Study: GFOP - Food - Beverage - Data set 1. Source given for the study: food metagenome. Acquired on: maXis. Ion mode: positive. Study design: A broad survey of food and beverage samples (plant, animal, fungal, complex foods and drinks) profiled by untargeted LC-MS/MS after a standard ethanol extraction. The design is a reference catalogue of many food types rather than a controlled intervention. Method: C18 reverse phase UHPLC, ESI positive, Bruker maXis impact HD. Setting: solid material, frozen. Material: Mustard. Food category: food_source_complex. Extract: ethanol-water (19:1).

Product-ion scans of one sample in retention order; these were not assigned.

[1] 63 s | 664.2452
[148.0614, 4]  [202.1099, 2]  [220.1217, 4]  [502.1924, 9]  [503.1918, 3]  [540.0113, 2]  [622.0312, 28]  [623.0275, 3]  [664.2458, 100]

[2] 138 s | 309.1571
[129.0259, 47]  [146.0342, 9]  [151.0388, 38]  [169.0517, 7]  [173.0526, 20]  [181.0499, 60]  [182.0511, 11]  [184.0630, 6]  [198.0620, 5]  [225.0751, 74]  [226.0800, 7]  [231.0641, 29]  [242.0580, 10]  [260.0669, 20]  [271.0955, 7]  [275.0909, 100]  [276.0965, 26]  [280.1250, 10]

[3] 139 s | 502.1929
[121.0297, 4]  [160.0609, 20]  [202.1086, 50]  [203.1142, 6]  [220.1189, 100]  [221.1226, 15]  [502.1931, 39]

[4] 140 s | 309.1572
[104.1092, 4]  [129.0258, 43]  [146.0357, 7]  [151.0386, 31]  [173.0522, 22]  [181.0492, 60]  [181.0775, 6]  [182.0526, 6]  [220.0365, 7]  [225.0754, 69]  [226.0783, 8]  [231.0651, 32]  [242.0563, 8]  [260.0687, 18]  [263.0712, 5]  [275.0913, 100]  [276.0944, 14]  [280.1218, 8]

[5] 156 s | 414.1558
[136.0611, 4]  [147.0812, 4]  [235.1331, 21]  [275.1252, 100]  [276.1293, 14]  [355.0844, 5]  [414.1551, 54]

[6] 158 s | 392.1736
[149.0974, 14]  [191.1069, 22]  [209.1178, 6]  [235.1327, 18]  [253.1423, 66]  [254.1484, 11]  [294.2063, 7]  [312.2159, 100]  [313.2191, 19]  [314.2192, 4]

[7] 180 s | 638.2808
[221.0806, 100]  [222.0838, 13]  [579.2070, 27]  [580.2125, 9]  [638.2805, 25]

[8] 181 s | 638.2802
[177.0546, 4]  [221.0801, 100]  [222.0831, 11]  [579.2069, 19]  [580.2141, 6]  [638.2795, 16]

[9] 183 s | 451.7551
[151.0384, 15]  [195.0650, 100]  [196.0685, 11]  [391.1387, 6]

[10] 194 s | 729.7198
[86.0965, 6]  [101.0714, 5]  [147.0747, 33]  [148.0795, 5]  [186.0836, 5]  [209.0927, 5]  [227.1011, 9]  [244.1271, 100]  [245.1324, 16]  [354.1712, 6]  [355.1575, 5]  [426.2777, 11]  [622.0261, 5]  [694.4020, 7]  [694.8958, 5]  [695.3973, 4]  [722.8913, 5]

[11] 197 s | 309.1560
[119.0489, 8]  [129.0255, 72]  [146.0349, 6]  [147.0432, 16]  [151.0382, 45]  [173.0519, 28]  [175.0378, 35]  [181.0482, 8]  [203.0316, 7]  [207.0642, 28]  [225.0736, 5]  [231.0649, 6]  [250.0826, 5]  [251.0903, 100]  [252.0937, 14]  [259.0225, 6]  [274.0455, 8]  [275.0908, 10]

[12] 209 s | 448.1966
[151.0380, 24]  [195.0651, 100]  [196.0675, 10]  [389.1223, 41]  [390.1265, 7]

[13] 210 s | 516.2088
[135.0438, 25]  [136.0494, 2]  [136.0615, 3]  [148.0614, 47]  [149.0646, 4]  [160.0624, 3]  [202.1090, 14]  [220.1190, 34]  [221.1209, 4]  [516.2081, 100]

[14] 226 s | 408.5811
[70.0669, 27]  [72.0820, 19]  [84.0445, 19]  [84.0827, 18]  [112.0874, 17]  [116.0689, 15]  [120.0819, 100]  [127.0861, 31]  [129.1021, 61]  [155.0816, 37]  [185.1048, 16]  [213.1242, 58]  [214.1187, 24]  [217.1327, 19]  [239.1489, 58]  [255.1833, 15]  [311.1700, 16]  [369.2253, 20]

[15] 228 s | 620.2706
[331.9529, 4]  [369.1321, 7]  [381.1341, 100]  [382.1371, 25]  [383.1433, 6]  [393.9720, 8]  [399.1437, 5]  [413.9759, 5]  [415.9720, 6]  [455.9865, 7]  [475.9928, 7]  [477.9891, 12]  [540.0059, 33]  [558.0174, 13]  [561.1971, 58]  [562.2005, 18]  [620.2704, 20]

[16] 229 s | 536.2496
[110.0729, 12]  [120.0803, 8]  [129.1049, 5]  [131.0019, 4]  [166.0861, 6]  [187.1065, 4]  [207.0632, 6]  [234.1345, 4]  [251.0915, 100]  [252.0927, 17]  [399.1494, 5]  [536.2529, 7]

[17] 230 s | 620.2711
[195.0650, 8]  [331.9547, 8]  [351.9597, 8]  [353.9550, 6]  [381.1329, 59]  [382.1370, 17]  [393.9706, 23]  [413.9774, 11]  [415.9707, 14]  [455.9865, 19]  [475.9926, 20]  [477.9897, 34]  [540.0056, 100]  [541.0079, 10]  [558.0157, 32]  [561.1978, 30]  [562.2001, 9]  [620.2697, 10]

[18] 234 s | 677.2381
[127.0377, 7]  [146.0594, 57]  [147.0616, 6]  [174.0543, 43]  [190.0851, 6]  [192.0654, 21]  [237.0206, 25]  [239.0383, 21]  [281.0487, 8]  [283.0631, 99]  [284.0687, 14]  [318.1020, 15]  [336.1077, 8]  [347.0595, 8]  [556.1238, 10]  [618.1603, 26]  [619.1694, 8]  [677.2376, 100]

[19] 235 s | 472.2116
[107.0495, 100]  [108.0527, 8]  [154.0863, 33]  [260.1280, 42]  [261.1324, 8]  [366.1708, 23]  [367.1715, 5]

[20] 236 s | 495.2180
[110.0741, 6]  [129.1030, 5]  [145.0287, 7]  [146.0373, 7]  [147.0427, 8]  [177.0543, 34]  [179.0732, 5]  [188.0707, 5]  [221.0804, 100]  [222.0810, 14]  [275.0905, 7]  [319.0806, 8]  [356.1139, 6]  [427.1366, 8]  [436.1436, 23]  [465.6864, 13]  [473.1454, 11]  [474.1530, 6]

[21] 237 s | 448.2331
[107.0472, 7]  [120.0811, 28]  [129.1011, 18]  [151.0398, 5]  [171.0730, 6]  [197.0806, 100]  [198.0848, 13]  [229.1566, 8]

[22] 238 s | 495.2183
[145.0285, 11]  [147.0447, 8]  [177.0542, 15]  [221.0805, 100]  [222.0839, 12]  [225.0744, 4]  [275.0909, 4]  [319.0817, 5]  [427.1351, 9]  [436.1477, 14]  [465.6811, 11]  [466.1870, 10]  [473.1470, 12]  [474.1460, 4]

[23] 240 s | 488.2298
[192.0792, 6]  [307.0970, 9]  [320.1039, 8]  [321.1058, 4]  [339.1230, 11]  [396.1194, 5]  [399.1446, 22]  [400.1475, 8]  [411.1433, 100]  [412.1496, 29]  [413.1519, 4]  [429.1541, 40]  [430.1580, 6]  [488.2258, 4]

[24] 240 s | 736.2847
[137.0601, 6]  [202.1094, 7]  [220.1201, 19]  [221.1204, 3]  [305.0784, 3]  [306.0832, 3]  [325.1053, 3]  [337.1063, 14]  [338.1101, 3]  [382.1724, 48]  [383.1714, 8]  [622.0341, 3]  [644.0159, 4]  [706.2741, 2]  [733.3051, 3]  [736.2814, 100]

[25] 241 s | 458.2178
[277.0857, 7]  [309.1111, 10]  [366.1100, 8]  [369.1335, 30]  [370.1365, 7]  [381.1335, 100]  [382.1366, 26]  [399.1437, 34]  [400.1465, 8]

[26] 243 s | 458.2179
[277.0883, 4]  [277.1228, 5]  [291.1016, 4]  [309.1112, 8]  [366.1107, 8]  [369.1339, 29]  [370.1365, 8]  [381.1333, 100]  [382.1357, 20]  [399.1431, 27]  [400.1494, 7]

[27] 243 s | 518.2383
[147.0422, 4]  [177.0552, 16]  [179.0707, 6]  [206.0551, 4]  [221.0796, 100]  [222.0823, 16]  [459.1692, 6]

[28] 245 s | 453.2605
[84.0823, 5]  [107.0487, 34]  [108.0521, 5]  [129.1009, 9]  [153.0601, 5]  [155.0724, 5]  [199.0415, 100]  [200.0451, 16]  [207.0538, 5]  [236.1070, 6]  [253.0299, 5]  [283.0481, 5]  [284.0682, 5]  [285.0620, 15]  [391.1080, 13]  [392.1062, 5]  [450.1910, 18]  [451.1989, 8]

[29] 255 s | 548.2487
[107.0494, 7]  [179.0704, 4]  [207.0635, 5]  [251.0903, 100]  [252.0944, 15]  [263.0905, 11]  [548.2463, 5]

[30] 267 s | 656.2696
[147.0436, 10]  [151.0388, 9]  [179.0704, 15]  [195.0653, 100]  [196.0684, 13]  [207.0651, 32]  [403.1385, 7]  [597.1964, 12]  [598.2029, 5]  [656.2697, 17]

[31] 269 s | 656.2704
[147.0439, 11]  [151.0389, 9]  [179.0700, 15]  [195.0651, 100]  [196.0691, 11]  [207.0651, 33]  [403.1398, 5]  [597.1970, 8]  [656.2701, 15]

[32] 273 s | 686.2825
[147.0432, 6]  [179.0719, 11]  [207.0655, 27]  [208.0682, 7]  [209.0767, 5]  [225.0757, 100]  [226.0808, 16]  [364.1827, 9]  [403.1292, 6]  [627.2010, 6]  [672.4084, 7]  [686.2822, 23]

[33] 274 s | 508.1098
[107.0507, 8]  [146.0601, 100]  [147.0638, 12]  [156.9750, 5]  [174.0546, 29]  [175.0570, 7]  [192.0659, 14]

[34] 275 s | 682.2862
[147.0440, 9]  [177.0544, 4]  [179.0704, 12]  [207.0654, 29]  [221.0809, 100]  [222.0843, 13]  [403.1393, 4]  [623.2133, 15]  [624.2164, 5]  [682.2868, 16]

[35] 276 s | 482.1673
[107.0498, 9]  [161.0606, 7]  [167.0681, 31]  [168.0671, 5]  [180.0776, 22]  [193.0841, 7]  [209.0835, 16]  [231.0129, 43]  [251.0914, 31]  [252.0988, 74]  [253.1009, 14]  [310.1664, 15]  [311.1739, 100]  [312.1761, 11]  [313.1738, 5]  [343.1621, 30]  [344.1676, 7]  [482.1666, 12]

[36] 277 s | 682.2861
[147.0436, 10]  [177.0543, 4]  [179.0703, 12]  [207.0650, 28]  [221.0806, 100]  [222.0840, 13]  [403.1394, 4]  [623.2123, 13]  [624.2173, 5]  [682.2860, 13]

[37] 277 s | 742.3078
[177.0542, 6]  [207.0652, 23]  [209.0799, 7]  [251.0912, 100]  [252.0932, 14]  [433.1528, 4]  [683.2374, 7]  [742.3072, 16]

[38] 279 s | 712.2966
[147.0441, 8]  [179.0699, 9]  [207.0652, 26]  [251.0913, 100]  [252.0947, 14]  [403.1388, 5]  [653.2237, 5]  [712.2964, 15]

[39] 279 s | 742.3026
[207.0667, 18]  [209.0810, 6]  [251.0896, 100]  [252.0947, 14]  [683.2257, 4]  [742.3088, 13]

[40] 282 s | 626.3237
[107.0502, 7]  [185.1285, 4]  [294.1087, 4]  [541.0064, 11]  [622.0302, 5]  [623.0320, 100]  [624.0332, 27]

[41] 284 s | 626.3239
[107.0501, 5]  [478.9918, 5]  [541.0087, 11]  [559.0182, 4]  [622.0247, 7]  [623.0317, 100]  [624.0342, 31]

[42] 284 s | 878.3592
[147.0420, 7]  [177.0515, 7]  [179.0698, 20]  [205.0505, 9]  [207.0637, 30]  [221.0809, 100]  [222.0839, 18]  [223.0829, 6]  [599.2130, 9]  [819.2885, 24]  [820.2996, 14]  [821.2930, 5]  [878.3563, 63]

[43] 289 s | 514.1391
[145.1100, 6]  [161.0611, 5]  [167.0704, 65]  [168.0721, 6]  [180.0772, 27]  [197.0266, 22]  [198.0327, 10]  [209.0800, 23]  [251.0908, 41]  [252.0997, 82]  [253.1026, 9]  [310.1635, 10]  [311.1721, 100]  [312.1756, 19]  [343.1620, 29]  [344.1644, 8]  [369.0272, 9]  [514.1426, 14]

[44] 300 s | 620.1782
[251.0915, 9]  [289.9430, 6]  [310.1642, 10]  [331.9529, 11]  [351.9592, 7]  [353.9556, 5]  [393.9714, 17]  [413.9792, 15]  [415.9719, 14]  [455.9884, 17]  [457.9844, 5]  [475.9931, 27]  [477.9874, 41]  [540.0057, 100]  [541.0101, 12]  [558.0161, 36]

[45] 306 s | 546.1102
[167.0701, 4]  [209.0810, 6]  [251.0911, 22]  [252.0975, 30]  [253.1005, 8]  [310.1632, 13]  [311.1724, 100]  [312.1749, 23]  [343.1643, 32]  [344.1675, 7]

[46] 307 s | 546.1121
[167.0714, 7]  [180.0782, 7]  [209.0805, 5]  [251.0920, 24]  [252.0977, 41]  [253.1027, 7]  [310.1633, 13]  [311.1722, 100]  [312.1741, 23]  [343.1627, 33]  [344.1657, 4]

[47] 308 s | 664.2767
[207.0648, 5]  [220.0705, 4]  [221.0794, 17]  [279.1438, 9]  [366.1155, 6]  [381.1327, 100]  [382.1370, 23]  [605.2015, 53]  [606.2032, 13]  [622.0300, 13]  [664.2767, 12]

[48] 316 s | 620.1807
[251.0917, 14]  [269.9348, 4]  [289.9415, 8]  [310.1639, 11]  [329.9602, 5]  [331.9529, 11]  [351.9596, 8]  [353.9550, 6]  [393.9709, 21]  [413.9770, 16]  [415.9721, 14]  [455.9857, 16]  [457.9811, 6]  [475.9933, 23]  [477.9881, 38]  [540.0059, 100]  [541.0085, 8]  [558.0165, 34]

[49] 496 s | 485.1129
[485.1137, 100]

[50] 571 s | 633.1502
[223.0638, 4]  [224.0704, 1]  [225.0587, 3]  [283.0475, 1]  [285.0127, 2]  [286.0139, 1]  [287.0041, 2]  [299.0619, 3]  [300.0622, 2]  [301.0556, 2]  [355.0665, 3]  [356.0723, 3]  [357.0684, 6]  [358.0658, 2]  [361.0211, 1]  [371.0999, 1]  [373.0970, 1]  [633.1500, 100]

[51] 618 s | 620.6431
[269.9358, 5]  [289.9420, 7]  [331.9517, 7]  [351.9594, 10]  [353.9572, 5]  [393.9725, 22]  [395.9664, 4]  [413.9747, 14]  [415.9728, 13]  [455.9880, 15]  [457.9821, 5]  [475.9954, 23]  [477.9894, 35]  [478.9944, 5]  [540.0056, 100]  [541.0084, 11]  [558.0158, 39]

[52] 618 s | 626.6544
[190.8998, 11]  [415.9749, 4]  [416.9680, 4]  [478.9969, 4]  [540.0038, 7]  [541.0043, 13]  [542.0175, 9]  [559.0244, 5]  [622.0322, 5]  [623.0341, 100]  [624.0367, 71]  [625.0324, 9]

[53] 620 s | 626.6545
[190.9009, 20]  [478.9951, 5]  [540.0052, 4]  [541.0059, 11]  [559.0226, 9]  [622.0309, 5]  [623.0310, 100]  [624.0336, 65]  [625.0456, 10]

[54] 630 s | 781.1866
[184.0728, 82]  [185.0752, 5]  [299.0631, 5]  [355.0677, 6]  [356.0715, 4]  [357.0682, 5]  [781.1864, 100]

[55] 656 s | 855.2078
[223.0641, 4]  [285.0084, 3]  [299.0627, 7]  [300.0630, 6]  [301.0588, 3]  [355.0701, 22]  [356.0706, 15]  [357.0647, 12]  [358.0710, 6]  [359.0298, 6]  [360.0312, 4]  [371.1031, 5]  [373.1010, 4]  [429.0918, 4]  [430.0867, 4]  [431.0788, 3]  [685.5382, 6]  [855.2072, 100]

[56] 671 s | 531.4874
[80.9502, 5]  [158.9638, 4]  [226.9559, 4]  [316.7984, 4]  [531.4860, 100]

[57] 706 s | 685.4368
[685.2747, 1]  [685.4366, 100]

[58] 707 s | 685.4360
[685.3445, 1]  [685.4362, 100]

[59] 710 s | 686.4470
[671.1124, 8]  [686.4481, 100]

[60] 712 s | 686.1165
[670.7847, 9]  [671.1266, 14]  [671.4563, 10]  [686.1171, 100]

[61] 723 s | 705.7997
[690.1382, 10]  [690.8149, 6]  [705.7975, 100]

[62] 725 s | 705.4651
[690.4597, 5]  [705.4647, 100]

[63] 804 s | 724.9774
[582.0040, 9]  [681.9594, 10]  [683.9631, 5]  [701.9604, 100]  [702.9656, 17]  [703.9597, 50]  [704.9577, 8]  [711.9541, 16]  [712.9552, 4]  [713.9536, 6]  [724.9791, 7]

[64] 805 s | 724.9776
[582.0223, 8]  [602.0172, 8]  [622.0314, 4]  [681.9506, 8]  [683.9568, 7]  [701.9600, 100]  [702.9619, 15]  [703.9584, 38]  [704.9680, 6]  [711.9599, 14]  [713.9600, 6]  [724.9801, 9]
